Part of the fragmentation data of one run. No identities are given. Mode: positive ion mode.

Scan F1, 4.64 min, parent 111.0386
87.007 (55), 88.024 (100), 90.036 (29), 91.029 (37), 96.014 (47), 97.008 (37), 97.027 (76), 100.021 (40), 100.133 (25)

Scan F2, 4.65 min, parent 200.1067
76.926 (10), 83.087 (12), 85.027 (12), 95.089 (10), 99.974 (9), 107.071 (9), 108.049 (5), 109.055 (16), 135.118 (6), 141.127 (6), 141.958 (1), 144.062 (10), 146.018 (8), 155.015 (7), 156.024 (12), 158.005 (6), 158.077 (4), 159.036 (11), 163.148 (8), 174.110 (13), 181.083 (5), 181.158 (8), 182.002 (13), 183.082 (11), 183.109 (10), 185.082 (8), 191.055 (6), 196.085 (15), 196.819 (3), 197.075 (19), 197.243 (4), 198.213 (4), 200.108 (100)

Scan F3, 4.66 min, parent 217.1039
96.078 (25), 114.057 (16), 121.097 (17), 129.993 (13), 131.984 (21), 133.064 (15), 133.106 (26), 135.159 (20), 151.976 (15), 157.089 (22), 158.087 (7), 159.121 (6), 168.036 (21), 174.987 (21), 175.095 (29), 176.094 (22), 177.000 (13), 177.042 (19), 183.103 (18), 184.090 (30), 185.893 (13), 186.045 (23), 188.060 (24), 189.084 (22), 194.849 (6), 194.921 (8), 195.866 (19), 201.127 (23), 204.044 (27), 211.076 (20), 215.031 (18), 217.107 (100)

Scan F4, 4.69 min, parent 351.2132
81.072 (23), 83.082 (24), 121.042 (18), 135.118 (28), 156.104 (23), 159.950 (33), 165.053 (22), 167.058 (20), 174.100 (20), 178.195 (22), 179.008 (21), 205.125 (22), 208.148 (18), 211.070 (23), 213.084 (22), 228.225 (20), 229.072 (22), 237.107 (20), 247.133 (38), 253.145 (25), 257.108 (19), 258.161 (22), 259.117 (18), 264.014 (20), 266.144 (23), 271.172 (22), 291.101 (22), 291.148 (22), 293.170 (21), 297.177 (18), 331.149 (28), 334.214 (19), 335.247 (20), 349.198 (43), 349.251 (23), 351.215 (100)

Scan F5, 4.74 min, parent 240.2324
86.105 (5), 91.126 (3), 93.070 (5), 97.966 (3), 105.033 (18), 106.035 (4), 117.093 (5), 141.090 (3), 154.002 (5), 158.082 (4), 163.077 (16), 164.079 (7), 172.094 (4), 175.090 (5), 181.067 (4), 183.175 (3), 186.116 (5), 190.072 (7), 193.052 (3), 197.131 (4), 199.059 (3), 199.118 (5), 200.125 (6), 207.066 (4), 209.108 (4), 211.064 (5), 217.127 (3), 218.124 (4), 219.129 (5), 220.146 (4), 223.073 (4), 229.093 (3), 236.030 (5), 237.079 (3), 240.232 (100)

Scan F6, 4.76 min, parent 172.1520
81.031 (27), 87.046 (26), 88.954 (28), 90.902 (23), 105.034 (26), 107.091 (22), 109.103 (30), 113.101 (12), 114.092 (37), 114.137 (34), 128.100 (23), 132.006 (46), 142.121 (34), 143.111 (45), 143.997 (18), 144.102 (31), 150.021 (37), 154.160 (17), 154.968 (22), 160.073 (44), 165.095 (28), 168.087 (35), 172.151 (100)

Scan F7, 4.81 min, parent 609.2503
108.090 (21), 125.097 (21), 141.064 (27), 172.096 (20), 192.950 (20), 211.140 (23), 214.120 (24), 217.144 (23), 221.142 (20), 240.237 (33), 245.127 (20), 254.104 (20), 277.223 (20), 298.168 (20), 309.154 (21), 310.081 (22), 325.167 (20), 331.193 (21), 337.105 (26), 337.241 (20), 369.088 (22), 380.462 (21), 405.249 (20), 410.223 (21), 426.337 (20), 463.142 (24), 465.884 (28), 489.206 (29), 517.278 (26), 519.274 (20), 549.283 (22), 577.240 (20), 598.872 (22), 607.377 (26), 607.394 (41), 609.247 (100)

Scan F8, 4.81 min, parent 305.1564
97.063 (67), 98.992 (63), 99.079 (62), 103.103 (80), 109.101 (81), 111.118 (49), 123.088 (73), 125.098 (65), 133.099 (75), 135.088 (100), 155.112 (53), 159.116 (71), 163.074 (51), 165.124 (61), 165.162 (52), 166.131 (62), 174.123 (86), 201.084 (54), 203.034 (49), 204.104 (58), 209.067 (81), 211.107 (90), 216.971 (52), 229.102 (70), 233.089 (63), 234.219 (52), 242.250 (58), 243.089 (53), 246.109 (87), 253.214 (57), 275.148 (72), 286.246 (54), 301.038 (54), 303.147 (71), 303.253 (65), 305.158 (72)

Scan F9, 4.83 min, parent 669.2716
89.065 (15), 159.119 (18), 169.107 (21), 228.122 (17), 237.876 (15), 253.142 (16), 255.176 (15), 273.176 (17), 288.174 (16), 295.191 (20), 316.188 (16), 323.971 (16), 329.173 (15), 337.105 (25), 344.313 (19), 354.234 (20), 355.194 (15), 356.209 (19), 369.206 (17), 396.694 (15), 429.189 (18), 473.182 (17), 492.941 (19), 493.157 (21), 507.208 (22), 530.296 (17), 549.159 (16), 549.236 (16), 563.268 (15), 609.252 (41), 611.257 (18), 618.245 (16), 622.320 (16), 623.357 (18), 639.775 (15), 669.271 (100)

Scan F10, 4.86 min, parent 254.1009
87.041 (22), 124.084 (14), 135.035 (17), 143.083 (25), 149.136 (19), 153.098 (28), 154.054 (15), 161.134 (19), 163.077 (22), 163.114 (22), 167.014 (16), 172.097 (74), 172.127 (20), 173.073 (24), 173.133 (25), 175.061 (22), 181.081 (16), 197.012 (20), 199.107 (14), 208.137 (16), 209.064 (20), 212.871 (14), 219.126 (17), 227.133 (23), 231.057 (22), 236.165 (14), 237.107 (21), 237.180 (21), 239.095 (23), 239.166 (26), 241.125 (22), 242.027 (23), 243.080 (17), 244.975 (20), 245.071 (19), 254.103 (100)

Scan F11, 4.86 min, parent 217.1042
96.088 (24), 102.062 (23), 105.037 (26), 105.056 (21), 113.961 (22), 115.982 (23), 138.041 (27), 143.052 (32), 144.095 (11), 145.037 (21), 151.976 (18), 157.029 (24), 158.077 (12), 159.061 (33), 168.100 (39), 169.055 (19), 171.083 (24), 179.000 (25), 183.133 (13), 187.074 (14), 189.043 (24), 194.966 (26), 195.077 (28), 197.012 (36), 199.110 (17), 213.968 (24), 215.110 (21), 217.106 (100)

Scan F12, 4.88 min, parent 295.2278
97.102 (43), 109.103 (61), 121.100 (45), 124.046 (47), 127.112 (42), 135.123 (100), 136.120 (43), 137.132 (45), 138.928 (48), 139.078 (40), 141.057 (40), 143.106 (58), 163.121 (43), 165.123 (43), 175.114 (41), 175.144 (49), 190.009 (43), 197.056 (45), 197.115 (80), 211.050 (52), 219.138 (40), 223.094 (42), 226.103 (41), 233.226 (45), 236.082 (59), 237.183 (43), 240.132 (44), 254.209 (52), 259.202 (75), 268.058 (66), 277.211 (73), 278.226 (48), 279.233 (87), 283.144 (50), 285.076 (48), 295.224 (72)

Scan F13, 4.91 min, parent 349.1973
93.070 (36), 105.034 (55), 123.083 (30), 137.055 (28), 138.097 (28), 147.077 (36), 149.058 (37), 149.129 (32), 161.058 (30), 161.127 (26), 165.060 (66), 177.093 (28), 201.115 (32), 205.159 (27), 223.144 (29), 227.223 (31), 236.165 (33), 245.063 (26), 251.093 (27), 256.060 (28), 261.083 (35), 265.088 (41), 279.236 (28), 285.097 (33), 295.220 (29), 302.140 (35), 305.116 (28), 309.157 (25), 313.209 (29), 316.273 (27), 319.211 (29), 330.173 (36), 333.245 (27), 347.193 (36), 347.269 (30), 349.194 (100)

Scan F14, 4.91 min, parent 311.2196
99.091 (76), 109.070 (58), 129.070 (50), 149.066 (51), 149.092 (55), 173.136 (60), 181.124 (68), 195.096 (52), 205.125 (61), 207.003 (61), 207.075 (60), 208.123 (57), 211.134 (76), 218.133 (60), 221.129 (64), 228.071 (53), 228.928 (60), 233.174 (64), 243.086 (54), 251.203 (56), 253.021 (60), 257.204 (60), 258.129 (55), 259.206 (57), 263.162 (56), 269.138 (73), 270.894 (56), 275.198 (98), 279.695 (56), 282.071 (53), 283.157 (64), 289.113 (56), 292.201 (96), 295.227 (51), 298.168 (52), 309.165 (100)

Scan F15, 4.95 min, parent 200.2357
97.954 (23), 107.052 (26), 111.041 (18), 125.060 (21), 153.090 (18), 155.134 (19), 157.084 (15), 160.993 (13), 168.110 (28), 176.976 (18), 178.118 (23), 182.966 (20), 183.109 (13), 188.084 (31), 192.089 (20), 197.039 (16), 200.238 (100)

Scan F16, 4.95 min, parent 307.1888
107.052 (57), 114.097 (61), 115.004 (47), 129.088 (56), 132.961 (60), 133.106 (67), 134.015 (68), 149.985 (62), 162.992 (53), 163.107 (83), 165.008 (46), 172.104 (49), 173.084 (54), 175.119 (46), 177.092 (68), 181.785 (55), 189.045 (47), 193.121 (58), 195.013 (61), 205.125 (100), 210.161 (71), 217.156 (64), 219.106 (66), 224.036 (52), 238.080 (53), 261.122 (48), 261.192 (54), 265.059 (47), 273.196 (47), 280.117 (54), 286.149 (63), 292.055 (62), 298.199 (53), 299.161 (49), 305.155 (99), 307.187 (67)

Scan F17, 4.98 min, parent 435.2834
83.085 (36), 106.071 (31), 133.085 (29), 134.080 (34), 139.053 (38), 149.058 (28), 155.942 (28), 158.996 (30), 165.054 (34), 171.098 (31), 179.181 (32), 217.100 (31), 224.173 (33), 247.129 (31), 267.157 (30), 279.133 (29), 283.960 (32), 301.162 (29), 314.141 (28), 315.047 (28), 334.267 (33), 346.175 (33), 347.163 (32), 368.222 (31), 385.274 (37), 393.217 (31), 399.220 (31), 399.296 (36), 401.117 (29), 410.179 (33), 415.223 (36), 416.265 (28), 417.263 (60), 431.888 (35), 433.270 (36), 435.280 (100)

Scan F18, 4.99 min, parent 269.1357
101.060 (11), 113.093 (8), 128.008 (12), 137.092 (10), 153.130 (8), 156.071 (7), 167.068 (7), 168.077 (10), 172.093 (14), 173.101 (8), 183.095 (7), 186.111 (10), 187.148 (10), 189.160 (9), 191.104 (9), 200.093 (9), 201.160 (5), 205.261 (9), 208.091 (8), 211.096 (9), 217.194 (5), 236.116 (11), 238.112 (7), 240.233 (6), 241.035 (6), 241.078 (8), 242.043 (7), 247.120 (6), 250.208 (6), 251.197 (4), 252.200 (6), 258.123 (9), 259.142 (9), 264.140 (7), 269.137 (100)

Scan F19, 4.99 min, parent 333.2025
94.074 (29), 95.079 (21), 105.034 (26), 110.961 (22), 123.114 (22), 125.098 (20), 134.110 (22), 137.099 (27), 149.059 (100), 150.061 (39), 151.099 (29), 167.073 (26), 169.084 (27), 169.141 (25), 179.106 (22), 181.081 (24), 194.039 (22), 220.904 (22), 221.076 (23), 222.898 (23), 231.211 (30), 265.110 (21), 275.059 (26), 279.230 (25), 280.267 (23), 288.125 (22), 297.240 (36), 302.143 (30), 303.787 (21), 308.958 (33), 312.181 (29), 312.853 (24), 313.197 (26), 315.121 (23), 327.147 (22), 329.119 (21)

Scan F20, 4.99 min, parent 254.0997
121.097 (18), 123.047 (20), 124.987 (17), 137.129 (16), 143.109 (25), 149.012 (25), 149.092 (18), 157.121 (24), 162.041 (18), 163.076 (22), 170.073 (17), 171.085 (25), 172.097 (100), 173.101 (45), 181.156 (27), 182.077 (24), 189.040 (16), 195.113 (21), 206.977 (25), 208.094 (16), 211.128 (18), 213.001 (20), 214.175 (24), 215.046 (16), 215.110 (24), 221.126 (18), 222.118 (24), 223.123 (21), 227.091 (19), 230.160 (31), 231.035 (20), 235.112 (26), 237.195 (24), 238.096 (26), 245.121 (25), 254.101 (78)

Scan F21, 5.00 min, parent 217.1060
97.065 (14), 101.060 (10), 105.033 (28), 116.986 (15), 135.081 (15), 146.056 (11), 150.060 (12), 156.029 (12), 156.064 (15), 160.988 (16), 173.028 (12), 175.093 (13), 181.081 (12), 184.100 (15), 186.091 (18), 186.110 (15), 187.112 (21), 193.102 (10), 195.108 (27), 197.098 (12), 198.044 (15), 202.103 (12), 203.037 (13), 204.055 (16), 204.115 (10), 213.004 (9), 217.104 (100)

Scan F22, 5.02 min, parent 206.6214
99.896 (7), 105.032 (59), 114.974 (62), 125.996 (90), 135.055 (92), 144.004 (75), 144.062 (77), 147.055 (44), 165.110 (89), 166.093 (49), 168.100 (53), 171.093 (74), 172.106 (63), 176.099 (60), 177.111 (92), 182.115 (89), 186.094 (100), 186.113 (64), 188.101 (21), 189.116 (53), 193.052 (67), 195.114 (85)

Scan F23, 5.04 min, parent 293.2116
79.053 (29), 93.068 (30), 95.085 (32), 107.085 (30), 119.091 (44), 121.064 (32), 127.110 (66), 129.088 (27), 131.083 (51), 133.099 (31), 135.119 (39), 136.118 (32), 149.058 (37), 149.138 (49), 151.113 (29), 154.133 (26), 161.094 (33), 163.101 (36), 171.104 (29), 177.171 (35), 189.111 (32), 189.886 (30), 205.118 (28), 213.105 (40), 215.092 (30), 229.997 (29), 237.046 (28), 237.073 (29), 240.086 (28), 248.206 (28), 257.188 (40), 271.162 (28), 275.200 (61), 276.201 (44), 277.215 (27), 293.207 (100)

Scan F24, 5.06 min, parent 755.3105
81.034 (9), 153.090 (13), 154.078 (8), 157.114 (10), 165.095 (11), 169.096 (9), 181.108 (9), 207.111 (9), 225.133 (12), 233.183 (8), 254.161 (9), 298.323 (9), 313.174 (11), 317.179 (8), 321.218 (8), 335.211 (9), 355.238 (9), 367.181 (11), 381.215 (11), 403.135 (8), 405.218 (8), 419.261 (9), 438.167 (8), 473.260 (10), 484.096 (15), 493.105 (11), 501.141 (9), 515.226 (8), 575.246 (14), 609.477 (8), 635.261 (16), 655.363 (9), 685.580 (10), 695.287 (16), 696.300 (10), 755.306 (100)

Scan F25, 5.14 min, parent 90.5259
79.017 (100), 79.527 (44), 79.586 (9), 88.024 (100), 88.250 (10)

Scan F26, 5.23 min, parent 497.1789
105.040 (6), 109.103 (4), 125.132 (5), 129.057 (5), 151.070 (5), 167.081 (5), 172.095 (9), 177.095 (6), 178.110 (6), 210.147 (6), 224.066 (5), 233.080 (10), 251.973 (4), 252.140 (5), 261.112 (7), 263.169 (6), 268.058 (5), 277.069 (12), 306.155 (5), 307.011 (5), 319.112 (4), 346.201 (5), 355.174 (5), 364.265 (5), 373.341 (6), 374.382 (5), 381.092 (12), 381.129 (5), 413.690 (5), 424.172 (6), 439.225 (5), 464.311 (4), 477.717 (6), 481.226 (5), 495.307 (6), 497.179 (100)

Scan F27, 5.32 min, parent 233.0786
87.044 (50), 106.039 (21), 121.069 (27), 137.036 (25), 140.043 (29), 142.057 (25), 149.029 (27), 149.085 (22), 149.938 (22), 151.985 (24), 163.071 (22), 172.100 (49), 173.104 (15), 174.105 (24), 190.083 (18), 191.118 (23), 194.145 (30), 201.082 (25), 207.177 (22), 209.062 (23), 209.090 (8), 211.189 (4), 214.143 (49), 217.036 (10), 222.129 (34), 229.085 (31), 233.078 (100)

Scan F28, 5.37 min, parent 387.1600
97.075 (20), 126.101 (22), 132.068 (25), 136.920 (51), 149.137 (27), 154.934 (56), 155.109 (24), 163.075 (23), 175.108 (22), 179.981 (20), 189.114 (20), 197.992 (24), 207.214 (20), 213.157 (26), 227.123 (21), 241.066 (24), 254.241 (42), 269.139 (25), 271.123 (20), 275.151 (24), 293.203 (21), 308.144 (20), 308.870 (25), 318.909 (22), 323.109 (22), 325.126 (22), 326.876 (21), 341.134 (100), 342.129 (21), 342.169 (20), 344.885 (22), 360.145 (22), 364.152 (44), 365.131 (48), 371.268 (20), 383.150 (27)

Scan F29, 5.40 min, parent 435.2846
92.926 (37), 114.103 (43), 135.087 (31), 136.091 (42), 136.920 (32), 139.049 (39), 151.111 (32), 171.858 (32), 172.947 (31), 174.995 (37), 203.119 (31), 225.165 (48), 232.743 (31), 254.129 (30), 258.992 (30), 261.172 (34), 262.211 (36), 287.152 (36), 305.109 (30), 331.059 (34), 337.111 (34), 341.125 (100), 342.141 (71), 366.168 (31), 369.189 (41), 371.138 (35), 391.250 (37), 395.147 (33), 397.288 (36), 410.690 (31), 414.168 (34), 417.241 (39), 419.252 (33), 431.388 (42), 433.287 (33), 435.285 (61)

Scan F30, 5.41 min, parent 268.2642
101.059 (10), 107.048 (11), 113.066 (4), 125.063 (8), 136.127 (8), 139.073 (9), 147.082 (9), 160.071 (10), 168.067 (9), 168.118 (9), 171.111 (8), 172.089 (7), 173.130 (8), 176.147 (10), 178.057 (11), 184.073 (12), 186.115 (10), 197.053 (9), 201.149 (9), 217.094 (12), 223.171 (8), 229.217 (8), 230.103 (4), 236.090 (10), 240.119 (13), 245.102 (9), 249.137 (8), 251.153 (8), 257.044 (11), 258.107 (11), 258.305 (6), 261.147 (10), 263.085 (10), 268.263 (100)

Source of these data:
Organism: Homo sapiens
MS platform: maXis (Bruker Daltonics maXis series)
Preparation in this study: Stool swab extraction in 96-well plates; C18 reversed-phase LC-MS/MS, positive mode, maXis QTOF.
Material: human stool
Title: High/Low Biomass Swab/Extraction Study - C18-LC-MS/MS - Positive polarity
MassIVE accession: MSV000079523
